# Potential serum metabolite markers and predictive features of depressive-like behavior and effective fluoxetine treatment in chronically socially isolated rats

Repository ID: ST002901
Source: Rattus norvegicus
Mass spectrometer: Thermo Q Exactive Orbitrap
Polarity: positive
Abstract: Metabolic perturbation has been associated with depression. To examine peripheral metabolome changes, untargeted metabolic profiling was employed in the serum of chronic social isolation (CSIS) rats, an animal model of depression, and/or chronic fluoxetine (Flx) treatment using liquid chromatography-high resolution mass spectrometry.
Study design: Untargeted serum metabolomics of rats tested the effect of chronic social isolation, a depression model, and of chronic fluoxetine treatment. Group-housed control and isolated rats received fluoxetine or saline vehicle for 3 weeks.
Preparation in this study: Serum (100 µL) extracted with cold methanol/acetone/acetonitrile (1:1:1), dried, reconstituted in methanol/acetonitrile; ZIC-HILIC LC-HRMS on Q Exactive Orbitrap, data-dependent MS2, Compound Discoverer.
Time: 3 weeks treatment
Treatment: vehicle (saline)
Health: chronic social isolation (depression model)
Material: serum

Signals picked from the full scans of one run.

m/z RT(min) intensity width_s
83.052 12.16 7.2e4 36
76.076 12.16 6.9e4 304
566.320 12.16 5.6e4 20
129.104 12.16 5.3e4 46
133.064 12.16 5.0e4 23
92.110 12.16 4.6e4 33
222.067 12.16 4.5e4 26
780.548 12.16 3.9e4 16
177.046 12.16 3.7e4 16
132.077 12.21 1.5e6 13
229.118 12.21 1.2e6 36
87.055 12.21 8.8e5 13
116.034 12.21 6.6e5 13
234.082 12.21 5.2e5 10
130.159 12.21 5.1e5 26
165.088 12.21 5.1e5 13
203.102 12.21 4.4e5 13
166.086 12.21 4.0e5 92
120.081 12.21 3.7e5 52
74.024 12.21 3.0e5 16
154.020 12.21 2.7e5 13
128.070 12.21 2.3e5 82
524.370 12.21 1.8e5 69
520.339 12.21 1.7e5 63
79.990 12.21 1.4e5 86
544.338 12.21 1.3e5 93
176.103 12.21 1.2e5 10
758.568 12.21 1.1e5 113
138.055 12.21 1.1e5 46
265.111 12.21 1.1e5 26
124.089 12.21 1.0e5 20
189.087 12.21 1.0e5 13
128.107 12.21 9.7e4 294
127.012 12.21 9.0e4 314
200.995 12.21 8.6e4 10
542.320 12.21 7.9e4 23
331.110 12.21 6.5e4 33
157.097 12.21 5.4e4 63
140.070 12.21 5.0e4 60
808.581 12.21 4.8e4 13
160.097 12.21 4.2e4 46
380.255 12.21 4.1e4 129
238.086 12.21 4.1e4 13
75.063 12.21 3.2e4 53
145.097 12.21 3.0e4 46
815.696 12.21 2.7e4 20
332.094 12.21 2.6e4 20
168.065 12.21 2.4e4 33
151.031 12.21 2.3e4 33
96.057 12.21 2.2e4 66
92.046 12.27 1.1e5 13
234.097 12.27 7.8e4 23
251.100 12.27 5.5e4 33
204.123 12.27 4.1e4 56
242.102 12.27 2.7e4 30
177.134 12.27 2.4e4 33
139.055 12.32 7.2e5 10
141.113 12.32 4.8e5 26
896.484 12.32 4.2e5 13
178.008 12.32 4.2e5 13
249.108 12.32 2.5e5 10
183.019 12.32 1.0e5 10
240.106 12.32 6.1e4 314
252.107 12.32 5.4e4 20
126.055 12.32 5.3e4 261
238.111 12.32 4.9e4 103
174.081 12.32 2.6e4 106
175.082 12.38 2.1e5 10
199.990 12.38 1.1e5 16
310.112 12.38 6.9e4 33
238.109 12.38 4.2e4 83
87.100 12.38 3.6e4 129
205.001 12.38 2.6e4 13
61.040 12.43 5.9e5 40
60.056 12.43 5.2e5 33
83.058 12.43 3.9e5 20
522.354 12.43 6.4e4 63
267.977 12.43 5.8e4 13
294.938 12.43 4.1e4 16
291.118 12.43 2.9e4 30
182.081 12.43 2.9e4 56
109.071 12.43 2.2e4 40
121.974 12.43 1.8e4 13
164.092 12.49 4.9e5 13
270.977 12.49 5.2e4 16
216.922 12.49 4.6e4 16
362.925 12.49 3.1e4 13
83.043 12.49 1.9e4 30
110.020 12.54 2.9e5 13
309.129 12.54 2.5e5 36
230.121 12.54 1.1e5 33
141.958 12.54 1.0e5 13
209.946 12.54 1.0e5 46
186.981 12.54 5.1e4 10
81.047 12.54 4.7e4 86
147.983 12.54 2.6e4 93
151.061 12.54 2.0e4 33
88.076 12.60 8.0e5 30
70.065 12.60 3.0e5 13
212.100 12.60 2.1e5 13
402.125 12.60 1.9e5 20
302.207 12.60 1.2e5 40
860.470 12.60 8.4e4 13
156.042 12.60 4.3e4 90
393.296 12.60 2.7e4 33
85.039 12.60 2.7e4 26
97.063 12.60 1.8e4 63
129.102 12.65 1.4e6 13
113.107 12.65 3.6e5 20
227.063 12.65 1.8e5 10
188.055 12.65 1.7e5 10
124.089 12.65 9.8e4 46
143.081 12.65 4.3e4 218
112.099 12.65 4.0e4 13
163.031 12.71 3.9e4 53
566.320 12.71 2.8e4 27
170.129 12.71 2.1e4 27
373.179 12.76 1.3e6 13
220.066 12.76 1.2e6 17
214.058 12.76 1.2e6 13
177.100 12.76 9.1e5 13
115.086 12.76 8.6e5 13
76.039 12.76 8.5e5 47
114.055 12.76 6.5e5 13
84.081 12.76 6.5e5 23
200.102 12.76 5.6e5 13
141.066 12.76 4.2e5 13
146.081 12.76 4.2e5 20
160.073 12.76 3.8e5 10
133.097 12.76 3.8e5 13
395.161 12.76 3.7e5 13
496.339 12.76 3.5e5 139
120.081 12.76 2.8e5 179
271.048 12.76 2.6e5 13
199.082 12.76 2.4e5 13
177.087 12.76 2.4e5 16
60.045 12.76 2.4e5 57
153.063 12.76 2.2e5 10
130.097 12.76 1.7e5 13
181.058 12.76 1.7e5 13
158.092 12.76 1.5e5 13
142.050 12.76 1.4e5 16
99.055 12.76 5.8e4 248
238.086 12.76 5.1e4 77
155.079 12.76 5.0e4 10
68.049 12.76 4.8e4 27
236.040 12.76 4.2e4 13
281.106 12.76 3.3e4 56
111.044 12.76 2.4e4 43
174.112 12.76 2.4e4 40
119.060 12.76 2.3e4 43
82.065 12.76 2.2e4 20
180.065 12.76 2.0e4 40
104.107 12.82 1.3e6 99
221.110 12.82 1.0e6 284
120.065 12.82 8.8e5 27
130.159 12.82 5.5e5 33
60.056 12.82 4.9e5 27
123.055 12.82 4.4e5 109
104.070 12.82 3.6e5 211
417.143 12.82 2.1e5 13
270.063 12.82 1.6e5 17
286.139 12.82 1.4e5 13
782.567 12.82 6.1e4 27
759.570 12.82 5.5e4 30
82.042 12.82 5.4e4 346
106.052 12.82 4.8e4 215
299.182 12.82 4.6e4 93
786.597 12.82 3.6e4 235
238.089 12.82 3.4e4 23
228.268 12.82 3.4e4 76
188.070 12.82 3.3e4 50
371.314 12.82 2.8e4 90
105.953 12.82 2.5e4 83
784.579 12.82 2.4e4 93
205.041 12.82 1.9e4 33
288.191 12.82 1.8e4 23
288.074 12.87 2.1e5 20
401.173 12.87 1.9e5 17
66.034 12.87 1.4e5 858
288.054 12.87 7.1e4 17
142.117 12.87 4.6e4 123
310.056 12.87 3.4e4 23
89.069 12.93 1.4e5 13
113.963 12.93 3.7e4 33
144.982 12.98 1.4e6 86
72.081 12.98 4.2e5 13
266.159 12.98 2.7e5 13
139.988 12.98 2.1e5 17
260.026 12.98 1.7e5 10
196.016 12.98 1.6e5 13
181.014 12.98 1.6e5 13
328.915 12.98 1.1e5 20
141.983 12.98 1.0e5 13
169.977 12.98 7.7e4 17
137.987 12.98 5.9e4 13
183.010 12.98 5.2e4 30
138.102 12.98 4.3e4 20
155.974 12.98 3.7e4 17
834.886 12.98 3.4e4 23
200.996 12.98 3.4e4 27
250.091 12.98 3.2e4 20
128.951 12.98 3.0e4 86
152.995 12.98 2.9e4 33
198.004 12.98 2.8e4 53
137.000 12.98 2.7e4 13
100.079 12.98 2.0e4 30
167.081 12.98 2.0e4 70
153.993 12.98 2.0e4 27
403.229 13.04 1.3e6 13
298.100 13.04 4.3e5 13
305.145 13.04 3.3e5 13
238.045 13.04 2.9e5 13
320.082 13.04 1.7e5 10
180.086 13.04 9.7e4 23
342.064 13.04 9.3e4 10
268.102 13.04 4.8e4 30
189.073 13.04 4.0e4 83
259.090 13.04 2.5e4 34
168.065 13.04 2.2e4 60
235.092 13.10 4.0e5 13
117.102 13.10 1.8e4 80
60.056 13.21 4.7e5 47
72.081 13.21 4.0e5 172
114.091 13.21 1.8e5 106
295.095 13.21 1.7e5 10
133.061 13.21 1.5e5 13
243.095 13.21 7.3e4 17
335.073 13.21 5.7e4 10
250.177 13.21 5.1e4 93
155.081 13.21 4.4e4 176
220.081 13.21 4.2e4 30
146.117 13.21 2.8e4 90
178.008 13.21 2.4e4 30
132.987 13.21 2.1e4 53
201.073 13.21 1.8e4 27
70.065 13.26 2.2e5 43
135.003 13.26 1.5e5 63
158.964 13.26 1.1e5 67
270.977 13.26 7.7e4 43
338.155 13.26 3.8e4 23
181.008 13.26 3.7e4 57
191.040 13.26 3.5e4 57
230.211 13.26 2.5e4 99
132.081 13.26 2.2e4 169
211.018 13.26 1.7e4 37
169.097 13.32 5.9e5 27
84.057 13.32 5.0e5 13
134.060 13.32 1.0e5 23
207.097 13.32 4.2e4 17
171.112 13.32 3.1e4 17
140.107 13.32 1.9e4 63
152.070 13.38 5.0e5 27
277.046 13.38 4.8e5 13
83.058 13.38 4.8e5 53
299.028 13.38 2.4e5 13
224.112 13.38 2.0e5 27
206.102 13.38 1.2e5 23
184.144 13.38 1.1e5 17
126.022 13.38 9.6e4 13
124.076 13.38 6.5e4 47
151.086 13.38 5.8e4 33
254.094 13.38 4.0e4 212
123.080 13.38 2.8e4 100
100.072 13.38 2.5e4 73
72.044 13.38 2.5e4 83
188.091 13.38 2.3e4 43
203.223 13.38 1.9e4 70
145.106 13.38 1.9e4 40
129.138 13.38 1.9e4 57
112.039 13.38 1.8e4 53
84.081 13.43 6.6e5 40
246.094 13.43 2.9e5 30
243.145 13.43 1.6e5 17
698.340 13.43 1.3e5 13
288.191 13.43 1.1e5 20
302.134 13.43 5.1e4 13
81.048 13.43 3.9e4 23
254.149 13.43 3.7e4 23
294.938 13.43 2.4e4 50
362.925 13.43 1.8e4 36
238.154 13.49 6.9e5 13
266.159 13.49 2.2e5 13
216.922 13.49 4.3e4 43
668.334 13.49 3.6e4 13
118.082 13.49 1.9e4 30
582.292 13.54 2.9e5 23
227.138 13.54 1.7e5 13
241.029 13.54 4.7e4 43
393.297 13.54 4.6e4 57
667.239 13.54 4.0e4 20
100.079 13.54 2.0e4 20
470.150 13.54 1.9e4 13
144.982 13.60 1.1e6 13
130.159 13.60 5.5e5 23
632.816 13.60 5.4e5 17
309.129 13.60 9.9e4 13
154.050 13.60 3.1e4 228
245.099 13.60 1.9e4 30
105.070 13.60 1.9e4 20
304.894 13.60 1.8e4 33
474.255 13.65 5.1e4 20
105.042 13.71 1.2e6 23
777.374 13.71 3.1e5 13
260.052 13.71 1.1e5 13
267.171 13.71 4.9e4 93
238.089 13.71 3.5e4 27
88.076 13.76 9.5e5 67
182.092 13.76 8.7e4 17
107.967 13.76 4.2e4 43
130.159 13.82 6.6e5 33
141.113 13.82 4.7e5 60
76.039 13.82 4.2e5 26
82.048 13.82 3.0e5 559
124.089 13.82 1.4e5 86
116.080 13.82 2.0e4 103
105.042 13.87 1.4e6 17
84.081 13.87 7.5e5 17
187.144 13.87 3.5e5 17
60.045 13.87 2.5e5 17
98.983 13.87 1.0e5 20
83.080 13.87 7.7e4 20
142.122 13.87 6.2e4 50
416.066 13.87 5.8e4 26
349.082 13.87 4.7e4 23
783.569 13.87 3.7e4 33
160.076 13.87 3.1e4 103
151.031 13.87 2.1e4 80
165.010 13.87 1.9e4 27
102.066 13.93 1.7e5 30
566.173 13.93 5.5e4 13
146.060 13.93 3.7e4 195
71.013 13.93 3.0e4 268
180.102 13.93 2.9e4 40
139.055 13.93 2.3e4 40
296.065 13.98 1.1e6 20
105.042 13.98 1.1e6 13
794.295 13.98 9.6e5 13
221.018 13.98 7.6e5 20
84.057 13.98 7.1e5 46
124.999 13.98 6.4e5 17
259.107 13.98 5.3e5 20
64.526 13.98 4.9e5 17
605.181 13.98 4.4e5 20
665.745 13.98 3.7e5 13
537.695 13.98 3.1e5 13
408.643 13.98 3.0e5 13
166.026 13.98 2.8e5 17
140.010 13.98 2.6e5 17
553.168 13.98 2.1e5 13
571.186 13.98 1.8e5 13
358.034 13.98 1.3e5 23
442.636 13.98 1.0e5 13
358.112 13.98 1.0e5 17
60.081 13.98 8.8e4 23
443.587 13.98 8.3e4 20
284.106 13.98 7.7e4 17
83.040 13.98 6.2e4 23
70.022 13.98 6.2e4 17
409.144 13.98 5.8e4 13
64.777 13.98 4.7e4 13
443.604 13.98 4.5e4 20
83.075 13.98 3.3e4 23
156.102 13.98 2.3e4 46
258.124 14.04 9.1e5 20
258.121 14.04 6.1e5 20
348.078 14.04 4.0e5 23
258.128 14.04 2.8e5 20
258.132 14.04 2.0e5 20
280.107 14.04 1.4e5 17
317.158 14.04 1.3e5 20
280.105 14.04 8.3e4 20
213.159 14.04 7.4e4 20
810.598 14.04 4.8e4 126
141.102 14.04 4.7e4 26
595.151 14.04 4.6e4 17
328.320 14.04 3.8e4 76
189.046 14.04 2.8e4 50
226.164 14.04 2.8e4 198
130.122 14.04 1.8e4 40
231.170 14.09 9.1e5 13
86.096 14.09 3.8e5 317
70.065 14.09 1.9e5 36
392.104 14.09 7.6e4 23
173.128 14.09 7.2e4 36
338.050 14.09 4.3e4 26
390.089 14.09 2.9e4 20
105.045 14.09 2.3e4 56
129.138 14.09 1.9e4 26
150.091 14.09 1.8e4 30
138.995 14.15 1.4e6 13
224.011 14.15 8.6e5 13
139.988 14.15 5.7e5 13
180.022 14.15 5.0e5 13
196.016 14.15 4.3e5 13
180.989 14.15 3.2e5 13
181.014 14.15 3.1e5 13
181.988 14.15 2.4e5 13
157.006 14.15 2.3e5 13
141.958 14.15 2.2e5 13
